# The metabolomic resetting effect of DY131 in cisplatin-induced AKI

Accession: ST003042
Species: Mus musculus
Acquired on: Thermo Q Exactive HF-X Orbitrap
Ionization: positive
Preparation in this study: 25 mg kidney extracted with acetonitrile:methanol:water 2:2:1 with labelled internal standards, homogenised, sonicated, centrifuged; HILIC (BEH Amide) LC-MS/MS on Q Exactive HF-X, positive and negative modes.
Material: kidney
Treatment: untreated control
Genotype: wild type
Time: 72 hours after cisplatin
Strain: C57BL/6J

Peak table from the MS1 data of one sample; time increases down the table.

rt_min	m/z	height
0.15	104.1	1.6e5
0.15	198.2	1.1e4
0.15	241.1	1.0e4
0.15	234.0	7.0e3
0.16	236.1	3.0e4
0.16	257.3	1.5e4
0.16	214.1	8.0e3
0.18	182.1	2.2e4
0.18	295.1	6.8e3
0.21	85.1	7.8e4
0.21	213.2	2.3e4
0.21	200.1	1.1e4
0.21	292.1	7.4e3
0.22	137.0	2.0e5
0.22	256.3	7.4e4
0.22	435.2	5.2e3
0.24	187.1	5.2e4
0.24	197.1	1.8e4
0.24	82.1	1.1e4
0.24	192.1	8.1e3
0.24	233.0	6.8e3
0.26	169.1	1.6e5
0.26	194.1	1.3e5
0.26	184.2	1.6e4
0.29	243.1	2.6e5
0.29	208.2	1.9e5
0.29	145.1	3.3e4
0.29	296.2	9.0e3
0.32	85.1	9.3e4
0.32	292.2	7.2e3
0.34	235.2	6.5e3
0.34	248.1	6.2e3
0.35	140.1	3.2e5
0.35	219.1	5.5e3
0.37	142.1	8.2e4
0.37	227.2	7.9e3
0.37	241.0	7.9e3
0.38	429.4	2.5e5
0.38	491.3	1.1e5
0.40	271.1	1.0e5
0.40	113.0	8.8e4
0.40	225.1	1.4e4
0.41	420.0	1.8e5
0.41	396.1	1.3e5
0.41	233.0	8.0e3
0.41	72.1	5.9e3
0.43	369.3	2.6e5
0.43	340.1	2.2e5
0.43	285.1	1.8e5
0.43	200.1	9.0e3
0.45	124.1	1.1e5
0.45	176.1	6.9e4
0.45	230.1	5.9e4
0.45	204.1	2.5e4
0.45	183.1	7.7e3
0.46	110.1	2.3e5
0.46	351.0	1.0e5
0.46	190.0	4.0e4
0.46	178.1	1.2e4
0.46	220.1	8.5e3
0.48	337.0	5.6e4
0.48	367.3	5.1e4
0.49	208.2	1.9e5
0.51	538.2	2.8e5
0.51	607.4	1.6e5
0.51	727.6	1.6e5
0.51	685.2	1.5e5
0.51	880.7	1.5e5
0.51	777.2	1.5e5
0.51	399.3	1.3e5
0.51	872.8	1.2e5
0.51	713.5	1.1e5
0.51	671.5	7.8e4
0.51	874.8	7.6e4
0.51	163.1	5.0e4
0.51	591.4	4.9e4
0.51	848.8	4.6e4
0.51	231.1	4.1e4
0.51	307.2	4.0e4
0.51	407.3	3.7e4
0.51	275.1	3.1e4
0.51	236.1	2.5e4
0.51	75.1	2.4e4
0.52	686.6	3.0e5
0.52	246.0	2.1e5
0.52	311.2	2.0e5
0.52	223.1	1.8e5
0.52	322.1	1.7e5
0.52	149.0	1.6e5
0.52	341.3	1.5e5
0.52	248.1	1.5e5
0.52	445.1	1.4e5
0.52	641.5	1.4e5
0.52	576.5	1.3e5
0.52	846.7	7.6e4
0.52	282.0	6.6e4
0.52	202.0	5.9e4
0.52	271.2	4.0e4
0.52	601.5	3.9e4
0.54	445.4	2.9e5
0.54	335.0	2.2e5
0.54	267.2	7.9e4
0.55	340.2	3.1e5
0.55	444.4	2.3e5
0.55	383.3	2.1e5
0.55	161.1	1.8e5
0.55	781.5	1.6e5
0.55	626.6	1.4e5
0.55	381.3	1.1e5
0.55	616.6	8.6e4
0.55	163.1	8.2e4
0.55	617.5	7.4e4
0.55	273.2	5.8e4
0.55	427.3	5.3e4
0.55	777.5	5.1e4
0.57	226.2	3.3e5
0.57	602.6	3.2e5
0.57	354.3	3.0e5
0.57	133.1	2.9e5
0.57	108.1	2.5e5
0.57	350.3	2.3e5
0.57	503.2	2.2e5
0.57	418.2	2.1e5
0.57	182.1	1.7e5
0.57	149.1	1.2e5
0.57	209.2	1.2e5
0.57	395.4	5.5e4
0.58	142.1	3.1e5
0.58	153.1	3.0e5
0.58	403.2	2.5e5
0.58	155.1	2.4e5
0.58	156.1	2.3e5
0.58	373.1	2.2e5
0.58	115.0	2.2e5
0.58	210.1	1.4e5
0.58	125.1	1.3e5
0.58	107.1	1.0e5
0.58	81.1	5.4e4
0.58	179.1	3.7e4
0.60	165.9	2.5e5
0.60	163.9	2.2e5
0.60	261.2	1.9e5
0.60	127.2	1.7e5
0.60	251.2	1.3e5
0.60	233.2	1.2e5
0.60	205.0	8.6e4
0.60	167.9	6.3e4
0.60	845.6	5.3e4
0.61	95.1	2.7e5
0.61	311.3	2.5e5
0.61	154.1	1.8e5
0.61	105.1	1.7e5
0.61	119.1	1.4e5
0.63	191.1	2.8e5
0.66	752.6	2.9e5
0.66	106.1	1.2e5
0.70	745.6	1.8e5
0.70	172.1	1.1e5
0.75	140.1	3.5e5
0.75	274.3	9.9e4
0.75	624.5	5.5e4
0.76	361.3	6.9e4
0.76	80.1	3.7e4
0.78	337.3	3.3e5
0.78	171.1	1.8e5
0.78	339.3	1.3e5
0.78	153.1	8.0e4
0.78	139.1	6.2e4
0.79	137.1	9.8e4
0.79	113.1	5.1e4
0.81	140.1	3.0e5
0.81	191.1	2.3e5
0.81	255.1	1.3e5
0.81	247.2	9.7e4
0.81	199.1	9.4e4
0.81	98.1	8.0e4
0.81	180.1	3.6e4
0.82	148.0	1.8e5
0.84	212.2	1.8e5
0.84	85.1	1.3e5
0.84	310.2	4.4e4
0.85	325.2	3.2e5
0.85	88.1	1.1e5
0.85	141.1	9.7e4
0.85	152.1	3.7e4
0.87	625.5	1.1e5
0.88	253.1	3.2e5
0.88	194.2	1.1e5
0.88	181.0	7.5e4
0.88	332.2	6.0e4
0.90	81.0	2.0e5
0.90	726.5	9.4e4
0.90	84.1	4.5e4
0.91	358.4	2.2e5
0.91	158.1	1.8e5
0.91	138.1	1.3e5
0.91	168.1	1.0e5
0.93	94.1	1.2e5
0.93	865.6	9.8e4
0.93	260.1	6.0e4
